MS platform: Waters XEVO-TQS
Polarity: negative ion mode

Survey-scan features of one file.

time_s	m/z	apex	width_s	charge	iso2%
304	313.297	2.9e6	29	-	-
304	313.233	2.4e6	31	-	-
304	325.463	1.9e6	14	-	-
304	226.406	1.7e6	12	-	-
304	312.913	1.5e6	20	-	-
306	513.571	2.6e7	8	-	-
306	496.284	5.4e6	31	-	-
306	207.452	2.6e6	24	-	-
306	297.354	2.1e6	12	-	-
306	255.093	1.5e6	20	-	-
308	206.043	4.9e6	49	-	-
308	203.546	4.3e6	71	-	-
308	203.482	3.8e6	65	-	-
308	312.849	2.4e6	18	-	-
308	334.875	2.2e6	22	-	-
308	297.418	2.2e6	18	-	-
308	206.171	2.1e6	43	-	-
308	313.105	1.9e6	16	-	-
310	497.821	1.8e7	14	-	-
310	496.156	5.8e6	22	-	-
310	496.220	5.0e6	31	-	-
310	223.525	3.4e6	14	-	-
310	496.733	2.5e6	22	-	-
310	232.938	2.4e6	12	-	-
310	283.011	2.1e6	16	-	-
310	313.489	2.0e6	14	-	-
310	225.510	2.0e6	33	-	-
312	223.717	5.1e6	41	-	-
312	802.301	3.2e6	22	-	-
312	802.493	2.8e6	20	-	-
312	123.499	2.1e6	16	-	-
312	226.598	1.9e6	14	-	-
312	224.229	1.9e6	29	-	-
312	189.650	1.7e6	12	-	-
314	762.546	5.6e6	18	-	-
314	496.348	5.0e6	22	-	-
314	762.162	4.9e6	29	-	-
314	496.605	4.3e6	24	-	-
314	496.541	4.3e6	22	-	-
314	221.860	4.0e6	47	-	-
314	802.365	3.3e6	16	-	-
314	802.429	3.2e6	22	-	-
314	802.109	2.9e6	24	-	-
314	764.402	2.6e6	18	-	-
314	325.399	2.1e6	20	-	-
314	277.184	2.1e6	10	-	-
314	313.041	1.9e6	31	-	-
314	214.752	1.8e6	20	-	-
314	312.657	1.4e6	27	-	-
316	762.098	5.5e6	16	-	-
316	762.482	5.3e6	20	-	-
316	762.354	4.5e6	33	-	-
316	802.173	3.7e6	18	-	-
316	203.674	3.4e6	57	-	-
316	762.994	3.3e6	24	-	-
316	802.621	3.0e6	18	-	-
316	311.312	2.7e6	45	-	-
316	802.685	2.6e6	14	-	-
316	802.749	2.2e6	12	-	-
316	276.928	2.2e6	8	-	-
316	136.563	2.2e6	31	-	-
316	738.155	2.1e6	10	-	-
316	207.836	1.9e6	22	-	-
316	172.937	1.9e6	12	-	-
316	225.254	1.8e6	29	-	-
316	276.992	1.7e6	10	-	-
316	311.184	1.6e6	12	-	-
318	762.226	4.2e6	33	-	-
318	762.674	3.4e6	31	-	-
318	205.339	3.2e6	65	-	-
318	763.570	3.0e6	27	-	-
318	763.058	3.0e6	31	-	-
318	136.691	2.9e6	49	-	-
318	763.506	2.8e6	27	-	-
318	763.634	2.7e6	22	-	-
318	764.466	2.6e6	16	-	-
318	214.688	2.2e6	12	-	-
318	294.472	2.1e6	18	-	-
318	313.553	1.9e6	39	-	-
318	324.695	1.8e6	10	-	-
318	763.954	1.7e6	10	-	-
318	804.158	1.4e6	14	-	-
320	762.610	5.4e6	24	-	-
320	762.418	4.7e6	31	-	-
320	762.738	3.4e6	27	-	-
320	225.446	3.3e6	55	-	-
320	763.250	3.1e6	33	-	-
320	289.222	2.9e6	12	-	-
320	834.502	2.8e6	45	-	-
320	294.664	2.7e6	27	-	-
320	218.978	2.7e6	35	-	-
320	764.018	2.7e6	22	-	-
320	802.045	2.6e6	14	-	-
320	124.204	2.6e6	12	-	-
320	214.944	2.5e6	33	-	-
320	767.731	2.4e6	27	-	-
320	125.676	2.3e6	29	-	-
320	61.058	2.2e6	16	-	-
320	764.594	2.2e6	14	-	-
320	834.118	1.9e6	14	-	-
